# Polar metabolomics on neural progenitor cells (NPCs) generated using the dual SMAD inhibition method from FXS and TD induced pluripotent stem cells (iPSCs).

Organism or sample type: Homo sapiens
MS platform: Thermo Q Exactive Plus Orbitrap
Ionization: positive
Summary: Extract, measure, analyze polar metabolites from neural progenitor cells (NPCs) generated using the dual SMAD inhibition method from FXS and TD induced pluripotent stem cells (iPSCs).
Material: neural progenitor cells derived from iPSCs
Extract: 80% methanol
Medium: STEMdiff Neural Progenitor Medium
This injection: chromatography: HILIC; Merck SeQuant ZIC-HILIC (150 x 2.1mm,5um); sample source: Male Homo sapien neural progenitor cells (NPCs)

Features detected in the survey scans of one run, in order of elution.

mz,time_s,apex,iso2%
194.126,851,3.3e4,-
96.056,853,4.8e4,-
284.295,853,4.0e4,-
139.098,853,3.3e4,-
169.086,854,5.3e4,-
142.052,854,4.8e4,-
213.148,854,4.5e4,-
175.131,854,4.0e4,-
145.170,854,3.8e4,-
230.139,854,3.0e4,-
211.169,856,4.0e4,-
192.102,857,4.2e4,-
115.076,857,3.3e4,-
228.196,859,4.5e4,-
202.918,859,4.0e4,-
255.195,859,3.9e4,-
197.117,860,4.7e4,-
123.060,860,4.4e4,-
198.124,860,4.2e4,-
275.175,860,3.6e4,-
133.086,860,3.6e4,-
251.185,862,5.3e4,-
124.053,862,5.0e4,-
147.055,862,4.5e4,-
197.129,862,4.5e4,-
187.097,862,4.5e4,-
233.968,862,3.6e4,-
199.108,863,4.5e4,-
99.067,863,3.6e4,-
115.050,863,3.3e4,-
127.076,864,4.8e4,-
227.164,864,3.8e4,-
157.086,864,3.2e4,-
150.066,866,4.3e4,-
101.035,866,4.1e4,-
123.117,866,4.0e4,-
229.236,866,3.8e4,-
137.096,866,3.4e4,-
82.066,867,4.7e4,-
238.167,867,4.1e4,-
151.112,867,3.7e4,-
182.092,869,3.5e4,-
285.200,870,3.4e4,-
170.093,872,4.2e4,-
142.061,872,3.8e4,-
196.126,872,3.8e4,-
256.263,872,3.2e4,-
130.123,873,5.0e4,-
125.060,873,3.7e4,-
362.211,875,5.1e4,-
123.092,875,4.0e4,-
151.075,875,3.7e4,-
201.160,875,3.7e4,-
123.007,877,3.8e4,-
157.086,877,3.7e4,-
121.076,877,3.5e4,-
297.242,879,4.2e4,-
254.175,879,4.0e4,-
179.990,879,3.7e4,-
178.098,879,3.4e4,-
108.081,879,3.3e4,-
436.342,880,4.3e4,-
150.103,880,3.9e4,-
133.076,880,3.4e4,-
137.107,882,4.8e4,-
95.050,882,4.7e4,-
232.170,882,4.7e4,-
147.055,882,3.5e4,-
83.050,883,4.3e4,-
193.095,883,4.3e4,-
197.128,883,4.0e4,-
78.956,885,4.7e4,-
251.070,885,4.6e4,-
303.921,885,3.7e4,-
212.106,885,3.7e4,-
383.217,885,3.2e4,-
302.196,885,3.0e4,-
181.031,886,7.5e4,-
212.085,886,3.7e4,-
142.098,886,3.5e4,-
227.164,888,3.9e4,-
115.076,888,3.4e4,-
219.989,889,4.8e4,-
165.071,889,3.9e4,-
228.123,889,3.3e4,-
183.138,892,4.1e4,-
74.099,893,5.5e4,-
198.950,893,4.8e4,-
204.123,893,3.5e4,-
183.149,893,3.2e4,-
139.050,895,5.1e4,-
164.107,895,4.9e4,-
202.918,895,3.9e4,-
193.108,896,4.2e4,-
137.096,896,3.8e4,-
126.103,896,3.3e4,-
226.904,898,3.3e4,-
199.108,899,5.1e4,-
99.067,899,4.2e4,-
88.096,899,4.0e4,-
